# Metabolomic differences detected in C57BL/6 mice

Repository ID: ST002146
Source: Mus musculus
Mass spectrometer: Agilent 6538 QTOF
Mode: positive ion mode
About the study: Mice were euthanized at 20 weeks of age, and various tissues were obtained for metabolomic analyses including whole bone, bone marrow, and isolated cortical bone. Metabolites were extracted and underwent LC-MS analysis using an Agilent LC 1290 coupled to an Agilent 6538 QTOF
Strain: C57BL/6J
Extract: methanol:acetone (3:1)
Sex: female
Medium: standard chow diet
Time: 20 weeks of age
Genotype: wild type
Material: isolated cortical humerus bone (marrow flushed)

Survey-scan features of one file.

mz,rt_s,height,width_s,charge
128.140,402,2.5e3,15,-
806.497,402,2.5e3,7,-
861.519,402,2.4e3,7,1
845.497,402,2.1e3,5,-
369.740,402,2.1e3,8,-
793.532,403,7.7e3,7,-
771.546,403,7.4e3,10,1
579.838,403,6.4e3,8,-
732.033,403,6.0e3,7,-
366.144,403,5.8e3,12,-
810.522,403,5.2e3,7,-
590.302,403,5.0e3,5,-
461.292,403,4.9e3,8,1
795.463,403,4.7e3,8,-
392.792,403,4.4e3,5,-
804.503,403,4.0e3,10,-
452.831,403,3.4e3,7,-
608.386,403,3.4e3,5,-
777.488,403,3.3e3,7,-
378.248,403,3.2e3,8,-
747.594,403,2.7e3,16,-
711.534,403,2.6e3,5,-
724.534,403,2.4e3,7,-
757.545,403,2.1e3,8,-
305.148,403,2.1e3,10,-
855.501,403,1.7e3,8,-
405.248,405,5.0e3,7,-
721.579,405,4.2e3,12,-
373.252,405,4.1e3,8,-
675.534,405,3.6e3,7,1
422.224,405,2.6e3,11,-
408.222,405,2.2e3,8,-
386.278,405,1.9e3,5,-
245.133,405,1.8e3,15,-
186.105,405,1.6e3,15,-
392.282,405,1.5e3,10,-
594.365,406,4.8e3,7,-
760.572,406,3.2e3,10,-
182.958,406,2.8e3,56,-
417.208,406,2.6e3,8,-
308.096,406,2.6e3,10,-
115.960,408,6.2e3,53,-
128.018,408,4.0e3,34,-
200.083,408,2.9e3,8,-
121.964,408,1.6e3,33,-
276.094,409,7.6e3,10,-
128.960,409,4.8e3,80,-
425.812,409,3.4e3,18,-
837.676,409,3.4e3,11,-
116.947,409,2.5e3,25,-
145.007,409,1.5e3,19,-
232.106,409,1.5e3,5,-
762.588,409,1.3e3,12,-
427.321,410,5.5e3,45,2
367.190,410,1.9e3,5,-
152.901,410,1.6e3,10,-
118.120,412,6.6e3,215,-
114.955,412,6.4e3,31,-
469.809,412,1.7e3,10,-
172.938,413,4.5e3,60,-
222.859,413,2.2e3,11,-
215.119,413,2.0e3,18,-
214.136,413,1.8e3,10,-
590.311,414,8.0e3,11,1
203.145,414,3.7e3,20,-
385.281,414,3.3e3,7,-
111.007,414,3.1e3,52,-
198.125,414,2.5e3,14,-
211.846,414,1.3e3,27,-
601.850,416,4.2e3,7,-
570.346,416,4.1e3,10,-
612.312,416,3.6e3,10,2
291.644,416,3.6e3,10,2
566.317,416,3.4e3,11,-
194.854,416,2.8e3,45,-
197.891,416,2.3e3,12,-
592.332,416,2.1e3,5,-
652.281,416,2.0e3,8,-
243.893,416,1.4e3,25,-
240.095,417,7.1e3,12,-
273.667,417,5.9e3,7,2
267.261,417,4.3e3,8,-
139.104,417,4.2e3,8,-
323.221,417,3.4e3,10,-
386.757,417,2.7e3,14,-
625.306,417,2.3e3,7,-
196.855,417,2.1e3,33,-
319.188,417,2.0e3,15,-
760.582,417,1.9e3,11,-
189.924,417,1.7e3,12,-
704.566,418,5.6e3,10,-
323.634,418,5.3e3,7,-
217.097,418,4.0e3,22,-
310.634,418,3.3e3,8,-
590.446,418,2.9e3,7,-
318.617,418,2.8e3,15,-
314.699,418,1.7e3,5,-
314.027,420,6.0e3,14,-
542.319,420,6.0e3,10,-
510.344,420,5.2e3,5,-
117.957,420,2.9e3,26,-
149.935,420,2.7e3,61,-
195.997,420,2.2e3,15,-
254.866,420,1.6e3,19,-
134.928,420,1.5e3,12,-
138.961,420,1.5e3,15,-
564.432,420,1.5e3,7,-
224.852,420,1.4e3,30,-
279.642,421,8.2e3,11,-
296.050,421,7.6e3,10,-
515.306,421,7.4e3,5,2
140.540,421,6.4e3,10,-
534.291,421,5.6e3,5,-
317.606,421,5.2e3,7,-
538.414,421,4.7e3,8,-
280.073,421,4.6e3,10,-
239.234,421,4.2e3,7,-
304.602,421,4.1e3,5,-
123.962,421,4.1e3,34,-
316.021,421,3.4e3,11,-
596.257,421,3.3e3,10,-
139.523,421,3.2e3,8,-
318.114,421,3.2e3,8,-
597.268,421,3.0e3,11,-
586.304,421,2.7e3,8,-
237.987,421,2.5e3,14,-
149.030,421,2.4e3,11,-
564.308,421,2.1e3,8,-
602.268,421,2.1e3,7,-
459.241,421,2.0e3,8,-
428.321,421,1.7e3,10,-
141.043,421,1.6e3,10,-
109.099,421,1.5e3,8,-
319.604,421,1.3e3,8,-
112.987,423,7.4e3,12,-
295.188,423,7.1e3,15,-
259.652,423,7.0e3,10,2
258.638,423,6.6e3,7,-
296.618,423,6.4e3,7,-
570.255,423,3.9e3,8,-
611.314,423,2.5e3,10,-
238.992,423,2.2e3,19,-
204.028,423,2.2e3,14,-
301.629,423,2.1e3,5,-
431.183,423,1.6e3,5,-
158.092,423,1.4e3,44,-
494.319,424,4.7e3,7,-
141.953,424,4.6e3,76,-
184.883,424,1.5e3,8,-
262.918,424,1.4e3,40,-
197.886,425,2.5e3,7,-
283.652,425,2.4e3,10,-
108.957,425,1.7e3,20,-
190.908,425,1.5e3,29,-
298.815,425,1.4e3,20,-
592.323,427,4.4e3,8,-
217.103,427,4.4e3,49,-
468.303,427,3.7e3,7,-
315.638,427,2.9e3,5,-
324.635,427,2.0e3,11,-
153.486,427,1.8e3,5,-
245.133,427,1.7e3,8,-
216.918,427,1.4e3,7,-
310.843,427,1.3e3,20,-
623.864,428,3.8e3,5,-
163.966,428,1.6e3,10,-
526.306,428,1.6e3,22,-
272.655,429,6.9e3,8,-
310.616,429,4.6e3,5,-
252.666,429,4.3e3,10,-
289.628,429,4.1e3,7,-
311.119,429,3.2e3,11,-
222.014,429,3.1e3,18,-
104.951,429,2.7e3,15,-
417.201,429,2.2e3,5,-
238.997,429,1.9e3,15,-
270.140,429,1.6e3,10,-
294.639,429,1.3e3,5,-
268.638,431,4.9e3,5,-
154.129,431,3.9e3,22,-
297.613,431,2.3e3,7,-
164.960,431,2.0e3,19,-
273.160,431,1.6e3,26,-
159.073,431,1.5e3,26,-
314.860,431,1.4e3,20,-
220.100,432,6.0e3,18,-
299.061,432,2.3e3,12,-
633.333,432,1.7e3,8,-
240.872,432,1.4e3,12,-
198.121,433,3.6e3,35,-
413.813,433,2.0e3,29,-
186.917,433,1.9e3,7,-
132.928,433,1.8e3,112,-
236.076,433,1.8e3,23,-
392.875,433,1.7e3,8,-
468.341,433,1.5e3,5,-
811.651,433,1.4e3,8,-
385.274,433,1.3e3,10,-
350.887,433,1.3e3,12,-
221.874,435,3.7e3,71,-
197.891,435,2.8e3,7,-
216.913,435,2.4e3,10,-
288.014,435,2.1e3,14,-
325.833,435,1.8e3,63,-
213.063,435,1.6e3,33,-
380.849,435,1.3e3,8,-
115.956,436,6.1e3,20,-
206.880,436,4.7e3,26,-
117.957,436,2.2e3,20,-
302.892,436,1.7e3,56,-
246.873,436,1.4e3,12,-
116.069,438,3.5e3,41,-
130.092,438,2.5e3,8,-
130.886,438,2.0e3,63,-
146.064,439,2.0e3,41,-
656.338,439,1.4e3,7,-
648.352,440,6.4e3,7,2
180.880,440,3.1e3,42,-
234.880,440,2.3e3,74,-
222.854,440,2.3e3,60,-
195.875,440,1.6e3,50,-
210.850,440,1.4e3,27,-
308.841,442,4.6e3,56,-
645.875,442,1.8e3,7,-
465.815,442,1.6e3,22,-
437.190,442,1.5e3,31,-
223.873,442,1.5e3,54,-
198.934,443,6.6e3,56,-
292.869,443,5.5e3,22,-
139.100,443,4.7e3,30,-
422.825,443,4.0e3,14,-
344.868,443,3.2e3,64,-
273.949,443,1.9e3,22,-
144.923,444,7.1e3,22,-
104.954,444,2.3e3,64,-
240.235,444,1.4e3,20,-
305.154,446,2.2e3,31,-
734.557,446,1.5e3,22,-
439.819,446,1.5e3,12,-
123.962,447,4.9e3,16,-
206.885,447,4.3e3,15,-
438.799,447,2.4e3,53,-
208.880,447,1.6e3,19,-
218.905,448,4.4e3,61,-
422.832,448,3.7e3,37,-
324.886,448,2.6e3,125,-
289.119,448,1.4e3,29,-
108.957,450,2.5e3,23,-
116.947,450,2.4e3,16,-
152.888,450,2.3e3,25,-
299.892,450,1.7e3,45,-
245.133,450,1.5e3,18,-
453.172,450,1.4e3,20,-
106.062,450,1.4e3,30,-
670.365,451,4.5e3,10,2
232.886,451,3.9e3,69,-
334.841,451,3.5e3,50,-
454.572,451,3.3e3,5,-
248.893,451,2.8e3,65,-
161.101,451,2.1e3,95,-
309.862,451,2.1e3,78,-
465.823,451,1.7e3,20,-
376.829,451,1.5e3,45,-
392.875,451,1.4e3,25,-
282.902,452,4.7e3,50,-
125.984,454,8.1e3,206,-
156.074,454,7.0e3,50,-
205.905,454,7.0e3,132,-
448.829,454,2.7e3,67,-
150.933,454,1.8e3,86,-
455.789,454,1.4e3,40,-
396.827,455,3.0e3,48,-
386.859,455,2.8e3,102,-
190.913,455,1.4e3,15,-
315.014,455,1.4e3,33,-
134.896,457,3.1e3,50,-
133.072,457,1.7e3,30,-
256.902,458,4.5e3,133,-
272.873,458,2.3e3,68,-
360.853,458,1.7e3,20,-
121.964,458,1.7e3,27,-
305.841,458,1.5e3,15,-
144.927,459,6.4e3,20,-
192.908,459,3.6e3,71,-
193.972,459,2.9e3,33,-
111.073,459,2.5e3,60,-
288.918,459,2.3e3,89,-
116.928,459,2.0e3,11,-
215.119,459,1.8e3,57,-
130.084,461,6.1e3,49,-
310.843,461,1.6e3,30,-
336.217,461,1.3e3,102,-
292.869,462,5.4e3,23,-
170.923,462,3.3e3,40,-
413.820,462,1.8e3,22,-
153.064,462,1.6e3,11,-
453.164,462,1.5e3,5,-
370.831,462,1.5e3,25,-
403.849,462,1.4e3,26,-
133.924,463,7.7e3,10,-
469.252,463,4.2e3,11,3
692.378,463,2.5e3,7,-
246.857,463,2.0e3,41,-
111.940,465,5.0e3,12,-
422.825,465,3.3e3,19,-
241.125,465,3.1e3,38,-
201.883,465,2.4e3,59,-
115.956,466,6.3e3,20,-
166.128,466,3.2e3,20,-
206.880,466,2.9e3,20,-
179.904,466,2.0e3,79,-
361.858,466,1.8e3,60,-
184.878,467,3.0e3,16,-
139.104,467,3.0e3,12,-
170.087,467,2.8e3,33,-
189.920,467,2.0e3,8,-
177.950,467,1.9e3,7,-
305.154,467,1.7e3,35,-
109.073,469,5.9e3,45,-
282.897,469,3.3e3,8,-
113.105,469,1.4e3,29,-
117.957,470,2.0e3,27,-
217.097,472,4.5e3,22,-
215.921,472,3.0e3,8,-
117.953,472,1.5e3,14,-
335.860,473,3.2e3,105,-
274.945,473,1.8e3,38,-
167.152,473,1.6e3,52,-
208.981,473,1.3e3,8,-
254.965,473,1.3e3,27,-
483.927,474,2.5e3,8,-
338.919,474,1.4e3,27,-
168.896,474,1.4e3,15,-
111.943,476,5.3e3,14,-
322.946,476,3.1e3,29,-
215.915,477,3.1e3,14,-
350.887,477,2.3e3,54,-
158.884,478,1.6e3,35,-
220.984,478,1.4e3,15,-
185.058,480,1.8e3,14,-
223.030,480,1.5e3,23,-
240.883,480,1.4e3,26,-
189.154,480,1.3e3,20,-
142.974,481,7.8e3,413,-
144.923,481,5.7e3,48,-
422.832,481,3.0e3,19,-
168.111,481,2.1e3,41,-
216.913,481,2.0e3,8,-
426.315,481,1.6e3,14,-
280.020,481,1.5e3,20,-
141.953,482,4.8e3,8,-
245.133,482,1.5e3,27,-
282.897,485,3.2e3,10,-
334.841,485,2.5e3,33,-
206.885,485,2.3e3,46,-
198.125,485,2.0e3,71,-
159.965,485,1.6e3,71,-
736.406,485,1.5e3,10,-
115.956,487,5.5e3,7,-
292.875,487,4.6e3,27,-
139.104,487,2.4e3,37,-
116.069,487,2.1e3,12,-
302.892,487,1.6e3,8,-
498.938,487,1.5e3,7,-
352.851,487,1.4e3,52,-
196.855,487,1.4e3,14,-
114.088,488,1.7e3,80,-
490.814,488,1.3e3,11,-
181.897,489,1.6e3,26,-
439.819,489,1.6e3,57,-
364.250,489,1.4e3,14,-
107.947,491,5.2e3,263,-
215.921,491,2.3e3,12,-
141.957,492,4.9e3,10,-
176.889,492,2.2e3,42,-
116.917,492,2.2e3,14,-
120.964,493,5.5e3,10,-
193.923,493,3.0e3,14,-
282.902,493,3.0e3,5,-
427.321,493,2.0e3,23,-
305.148,493,2.0e3,23,-
222.854,493,1.6e3,12,-
195.963,493,1.4e3,18,-
120.968,495,5.6e3,15,-
115.975,495,5.5e3,11,-
513.279,495,2.6e3,7,-
300.868,495,1.3e3,31,-
412.795,495,1.3e3,11,-
370.831,496,1.5e3,31,-
360.846,496,1.4e3,14,-
282.897,497,3.5e3,10,-
186.898,497,1.8e3,67,-
126.097,497,1.5e3,8,-
111.943,499,4.3e3,10,-
215.915,499,3.0e3,38,-
268.804,499,1.4e3,34,-
422.825,500,2.5e3,54,-
426.315,500,1.7e3,10,-
189.920,500,1.5e3,20,-
166.128,503,2.8e3,67,-
